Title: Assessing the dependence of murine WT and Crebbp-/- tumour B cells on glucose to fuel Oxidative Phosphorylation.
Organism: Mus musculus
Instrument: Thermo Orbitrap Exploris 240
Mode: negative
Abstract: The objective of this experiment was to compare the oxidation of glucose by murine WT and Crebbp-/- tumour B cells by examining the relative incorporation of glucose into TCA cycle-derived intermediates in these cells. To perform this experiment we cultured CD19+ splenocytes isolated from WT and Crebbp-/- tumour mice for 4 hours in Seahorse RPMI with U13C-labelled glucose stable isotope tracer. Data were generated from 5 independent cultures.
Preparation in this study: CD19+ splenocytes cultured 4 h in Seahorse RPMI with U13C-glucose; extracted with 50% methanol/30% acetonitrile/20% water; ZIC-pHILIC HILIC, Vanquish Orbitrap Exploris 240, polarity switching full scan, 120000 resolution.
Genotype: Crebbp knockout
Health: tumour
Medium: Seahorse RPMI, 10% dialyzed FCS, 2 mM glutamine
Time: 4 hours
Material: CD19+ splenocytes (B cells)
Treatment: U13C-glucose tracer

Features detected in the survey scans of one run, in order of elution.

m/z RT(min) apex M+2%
384.816 15.54 1.3e5 -
692.666 15.54 1.2e5 -
456.777 15.54 1.1e5 -
304.870 15.54 1.0e5 -
708.640 15.54 9.2e4 -
426.808 15.54 9.1e4 -
670.685 15.54 8.4e4 -
626.695 15.54 8.3e4 -
830.579 15.54 7.4e4 -
588.700 15.54 6.7e4 -
808.596 15.54 5.9e4 -
506.754 15.54 5.9e4 -
632.729 15.54 5.1e4 -
517.746 15.54 4.9e4 -
395.807 15.54 4.6e4 -
792.623 15.54 4.4e4 -
816.604 15.54 4.1e4 -
464.764 15.55 5.9e5 21
398.792 15.55 4.5e5 -
586.702 15.55 2.0e5 -
686.659 15.55 8.5e4 -
184.929 15.55 7.6e4 -
648.703 15.55 7.5e4 -
846.552 15.55 7.3e4 -
550.744 15.55 5.4e4 -
786.614 15.55 5.3e4 -
522.728 15.55 5.1e4 -
642.669 15.55 5.1e4 -
545.742 15.55 4.7e4 -
832.577 15.55 4.7e4 -
710.639 15.55 4.2e4 -
554.728 15.55 3.9e4 -
628.692 15.55 3.8e4 -
770.641 15.55 3.7e4 -
400.790 15.57 1.4e5 -
520.730 15.57 1.2e5 -
724.614 15.57 8.7e4 -
404.826 15.57 8.7e4 -
444.780 15.57 6.5e4 -
526.764 15.57 6.0e4 -
824.571 15.57 5.2e4 -
726.613 15.57 4.9e4 -
848.551 15.57 4.7e4 -
688.657 15.57 4.4e4 -
156.952 15.58 2.6e5 -
564.720 15.58 2.0e5 35
119.002 15.58 1.2e5 -
542.738 15.58 1.2e5 -
140.940 15.58 1.0e5 -
702.632 15.58 8.2e4 -
504.782 15.58 6.9e4 -
282.888 15.58 5.5e4 -
472.751 15.58 5.2e4 -
595.720 15.58 4.9e4 -
826.570 15.58 4.1e4 -
320.844 15.60 3.3e5 -
420.800 15.60 2.2e5 -
74.968 15.60 1.8e5 -
442.782 15.60 1.7e5 -
602.676 15.60 1.5e5 -
141.974 15.60 1.5e5 -
130.975 15.60 9.4e4 -
260.906 15.60 9.0e4 -
604.674 15.60 7.8e4 -
740.588 15.60 7.5e4 -
626.720 15.60 7.0e4 -
802.588 15.60 6.0e4 -
603.707 15.60 5.9e4 -
553.729 15.60 5.8e4 -
500.747 15.60 4.9e4 -
86.985 15.60 4.8e4 -
240.857 15.60 4.5e4 -
161.958 15.60 4.3e4 -
604.706 15.60 4.0e4 -
742.587 15.60 3.9e4 -
480.738 15.61 4.7e5 -
194.908 15.61 2.8e5 -
482.735 15.61 1.7e5 -
216.916 15.61 1.6e5 -
338.815 15.61 1.6e5 -
416.764 15.61 1.5e5 -
156.914 15.61 1.5e5 -
172.926 15.61 1.2e5 -
298.862 15.61 1.1e5 -
642.694 15.61 1.1e5 -
664.676 15.61 1.1e5 40
322.842 15.61 7.4e4 -
840.545 15.61 6.5e4 -
254.872 15.61 6.3e4 -
508.734 15.61 5.8e4 -
110.001 15.61 5.2e4 -
780.606 15.61 5.1e4 -
764.633 15.61 5.0e4 -
698.623 15.61 5.0e4 -
623.685 15.61 4.4e4 -
681.650 15.61 4.3e4 -
804.587 15.61 4.2e4 -
662.671 15.61 3.9e4 -
544.736 15.61 3.8e4 -
501.746 15.61 3.6e4 -
292.828 15.63 5.7e5 -
336.818 15.63 5.1e5 -
414.766 15.63 3.8e5 -
496.712 15.63 3.3e5 -
458.756 15.63 2.2e5 -
430.740 15.63 1.2e5 -
582.692 15.63 9.5e4 -
536.704 15.63 9.3e4 -
598.666 15.63 9.0e4 -
460.753 15.63 7.7e4 -
634.624 15.63 7.6e4 -
398.818 15.63 6.6e4 -
569.703 15.63 6.1e4 -
570.702 15.63 6.0e4 -
561.716 15.63 5.9e4 -
604.739 15.63 5.2e4 -
476.727 15.63 4.9e4 -
177.931 15.63 4.9e4 -
630.672 15.63 4.8e4 -
636.687 15.63 4.8e4 -
577.689 15.63 4.8e4 -
842.543 15.63 4.4e4 -
538.702 15.63 4.2e4 -
734.580 15.63 4.2e4 -
742.650 15.63 4.1e4 -
864.525 15.63 4.0e4 -
670.659 15.63 3.9e4 -
880.498 15.63 3.8e4 -
511.738 15.63 3.7e4 -
628.667 15.63 3.7e4 -
638.659 15.63 3.7e4 -
374.773 15.64 3.5e5 -
436.774 15.64 2.4e5 -
558.712 15.64 1.3e5 37
438.772 15.64 9.1e4 -
165.058 15.64 8.2e4 -
696.624 15.64 7.5e4 -
620.713 15.64 7.4e4 -
620.648 15.64 6.3e4 -
818.563 15.64 5.6e4 -
620.679 15.64 5.5e4 -
878.500 15.64 5.3e4 -
661.671 15.64 5.1e4 -
796.580 15.64 5.1e4 -
578.689 15.64 5.1e4 -
514.684 15.64 4.8e4 -
682.649 15.64 4.8e4 -
704.631 15.64 4.6e4 -
644.693 15.64 4.6e4 -
612.693 15.64 4.6e4 -
856.519 15.64 4.5e4 -
574.686 15.64 4.2e4 -
519.725 15.64 4.0e4 -
669.659 15.64 3.9e4 -
294.826 15.66 1.5e5 -
596.668 15.66 1.5e5 -
498.709 15.66 1.4e5 -
376.771 15.66 1.4e5 -
618.650 15.66 1.4e5 -
474.730 15.66 1.3e5 -
520.756 15.66 1.1e5 -
658.669 15.66 1.1e5 -
512.685 15.66 9.7e4 -
536.730 15.66 9.0e4 -
550.725 15.66 6.2e4 -
422.798 15.66 5.9e4 -
862.527 15.66 5.6e4 -
552.678 15.66 5.3e4 -
266.011 15.66 5.3e4 -
538.728 15.66 5.2e4 -
820.561 15.66 5.1e4 -
432.738 15.66 5.0e4 -
636.622 15.66 4.8e4 -
660.667 15.66 4.6e4 -
611.694 15.66 4.6e4 -
720.605 15.66 4.5e4 -
756.562 15.66 4.4e4 -
562.716 15.66 4.2e4 -
674.643 15.66 4.0e4 -
222.021 15.66 4.0e4 -
631.672 15.66 3.8e4 -
493.759 15.66 3.7e4 -
156.991 15.66 3.7e4 -
580.694 15.68 2.0e5 -
680.651 15.68 9.9e4 -
718.607 15.68 8.8e4 -
522.754 15.68 4.8e4 -
509.733 15.68 4.3e4 -
639.658 15.68 4.2e4 -
726.676 15.68 4.0e4 -
512.737 15.68 3.8e4 -
622.685 15.69 3.8e4 -
74.025 15.71 1.6e5 -
200.119 15.71 5.7e4 -
172.917 15.71 5.2e4 -
104.054 15.71 3.7e4 -
692.668 15.79 4.0e4 -
626.695 15.79 3.7e4 -
326.852 15.80 5.0e5 -
448.790 15.80 3.0e5 -
570.728 15.80 9.5e4 -
488.782 15.80 8.7e4 -
532.772 15.80 5.0e4 -
115.004 15.82 7.6e4 -
554.754 15.84 6.7e4 -
256.864 15.84 5.0e4 -
426.798 15.84 4.1e4 -
204.913 15.85 5.4e5 -
366.844 15.85 2.9e5 -
432.816 15.85 2.0e5 -
298.877 15.85 4.1e4 -
162.960 15.87 1.9e5 -
216.931 15.87 4.6e4 -
310.878 15.88 2.8e5 -
296.856 15.88 4.8e4 -
362.828 15.88 4.3e4 -
244.906 15.90 5.4e5 8
350.870 15.90 1.7e5 -
416.842 15.90 1.2e5 -
472.808 15.90 6.5e4 -
402.820 15.92 4.0e4 -
409.931 15.93 5.3e4 -
343.959 15.93 4.4e4 -
240.890 15.97 7.9e4 -
393.957 15.97 7.3e4 -
174.918 15.97 5.3e4 -
280.882 15.98 5.4e4 -
282.903 15.98 5.4e4 -
118.051 15.98 4.4e4 -
278.882 16.00 4.4e4 -
327.985 16.02 9.8e4 -
238.889 16.02 6.8e4 -
116.929 16.03 4.7e5 -
287.993 16.03 5.7e4 -
117.929 16.03 5.7e4 -
73.030 16.06 4.3e5 -
98.025 16.08 4.0e5 -
344.853 16.08 4.2e4 -
266.929 16.11 3.9e4 -
91.022 16.15 5.3e5 -
94.993 16.16 3.6e5 -
228.932 16.18 2.5e5 -
169.098 16.19 4.0e5 -
334.896 16.19 7.0e4 -
158.944 16.19 6.3e4 -
268.924 16.19 4.3e4 -
96.970 16.23 4.3e5 -
162.960 16.23 2.5e5 -
134.986 16.23 3.9e4 -
188.939 16.24 1.3e5 -
294.904 16.24 8.5e4 -
165.058 16.24 7.0e4 -
200.957 16.28 6.4e4 -
94.993 16.29 3.8e5 -
103.999 16.29 4.5e4 -
78.959 16.31 7.5e4 -
180.958 16.34 6.8e4 -
246.930 16.34 4.8e4 -
73.030 16.38 4.4e5 -
224.916 16.39 9.2e4 -
89.024 16.42 4.2e5 -
162.960 16.44 2.3e5 -
234.945 16.47 5.3e4 -
118.952 16.47 4.5e4 -
165.058 16.49 7.0e4 -
264.908 16.49 5.1e4 -
377.983 16.52 7.2e4 -
328.879 16.52 5.0e4 -
96.970 16.54 4.5e5 -
194.952 16.54 1.2e5 -
196.936 16.54 3.9e4 -
195.906 16.57 1.3e5 -
117.929 16.57 7.5e4 -
294.912 16.60 5.5e4 -
162.960 16.65 1.9e5 -
262.907 16.67 7.8e4 -
165.019 16.67 4.4e4 -
94.993 16.72 3.9e5 -
307.995 16.74 4.9e4 -
89.024 16.83 4.4e5 -
165.058 16.83 7.2e4 -
194.906 16.87 7.6e5 -
195.906 16.87 1.2e5 -
117.929 16.87 9.3e4 -
94.993 16.95 4.0e5 -
254.919 16.95 1.3e5 -
91.022 16.98 5.3e5 -
169.098 16.98 4.4e5 -
222.915 16.98 1.1e5 -
156.943 16.98 1.0e5 -
91.022 17.03 4.8e5 -
94.993 17.08 4.0e5 -
96.970 17.09 4.4e5 -
154.960 17.09 5.5e4 -
162.960 17.11 1.6e5 -
165.058 17.11 6.6e4 -
354.878 17.14 5.3e4 -
117.929 17.21 8.5e4 -
169.098 17.23 4.8e5 -
81.046 17.28 3.3e5 -
194.906 17.32 6.9e5 -
195.906 17.32 1.2e5 -
192.023 17.36 4.1e4 -
286.014 17.37 6.4e4 -
89.024 17.39 4.4e5 -
232.925 17.41 4.2e4 -
165.058 17.42 7.0e4 -
169.098 17.44 4.5e5 -
123.946 17.46 7.9e4 -
162.960 17.55 1.3e5 -
169.098 17.57 4.5e5 -
94.993 17.57 3.7e5 -
314.886 17.60 6.7e4 -
96.970 17.62 4.2e5 -
308.057 17.62 8.8e4 -
165.058 17.62 6.3e4 -
250.948 17.70 1.8e5 -
165.058 17.72 7.4e4 -
191.020 17.78 2.7e5 -
172.970 17.78 1.3e5 -
165.058 17.82 6.5e4 -
169.098 17.83 4.8e5 -
94.993 17.90 4.0e5 -
162.960 17.90 1.2e5 -
162.960 17.99 1.1e5 -
120.972 18.03 6.5e4 -
96.970 18.04 4.1e5 -
165.058 18.08 6.6e4 -
116.929 18.11 5.7e5 -
169.098 18.11 5.3e5 -
123.946 18.11 9.3e4 -
117.929 18.11 6.2e4 -
94.993 18.13 4.1e5 -
169.098 18.21 5.6e5 -
169.098 18.31 5.6e5 -
162.960 18.31 1.1e5 -
96.970 18.34 3.8e5 -
169.098 18.36 5.9e5 -
91.022 18.36 5.1e5 -
116.929 18.39 4.4e5 -
194.906 18.39 3.2e5 -
123.946 18.39 6.9e4 -
117.929 18.39 5.8e4 -
195.906 18.39 4.7e4 -
89.024 18.42 4.6e5 -
94.993 18.42 3.9e5 -
169.098 18.44 5.8e5 -
165.058 18.52 7.0e4 -
89.024 18.54 4.8e5 -
91.022 18.59 5.1e5 -
96.970 18.59 3.8e5 -
94.993 18.61 3.8e5 -
328.925 18.61 1.3e5 -
162.960 18.61 9.9e4 -
288.070 18.61 3.9e4 -
217.066 18.66 4.3e4 -
169.098 18.67 6.4e5 -
105.038 18.69 9.1e4 -
96.970 18.71 3.7e5 -
89.024 18.72 4.4e5 -
169.098 18.79 6.6e5 -
170.102 18.84 6.4e4 -
90.971 18.87 2.5e5 -
114.952 18.87 4.1e4 -
89.024 18.94 4.9e5 -
90.019 18.99 5.5e4 -
268.071 18.99 4.8e4 -
580.258 19.01 8.2e4 -
74.994 19.03 7.1e4 -
135.093 19.08 4.7e5 -
240.022 19.08 4.5e4 -
162.960 19.09 1.4e5 -
172.958 19.11 6.7e5 -
305.994 19.11 6.2e4 -
170.997 19.12 5.3e5 -
81.046 19.12 4.7e5 -
244.906 19.14 4.1e4 -
165.058 19.16 7.6e4 -
154.041 19.20 6.3e5 -
170.997 19.20 5.8e5 -
165.021 19.22 2.4e5 -
473.283 19.22 1.1e5 -
190.016 19.22 5.8e4 -
334.896 19.22 4.2e4 -
200.119 19.23 6.2e5 -
140.025 19.23 6.1e5 -
166.016 19.23 9.6e4 -
355.187 19.23 5.5e4 -
417.975 19.23 4.3e4 -
235.121 19.25 3.3e5 -
221.155 19.25 2.1e5 -
162.960 19.25 1.6e5 -
533.388 19.25 1.0e5 -
267.109 19.25 9.4e4 -
292.192 19.25 8.5e4 -
294.904 19.25 4.8e4 -
281.151 19.25 4.0e4 -
361.260 19.27 2.5e5 -
106.041 19.27 2.1e5 -
444.199 19.27 1.7e5 -
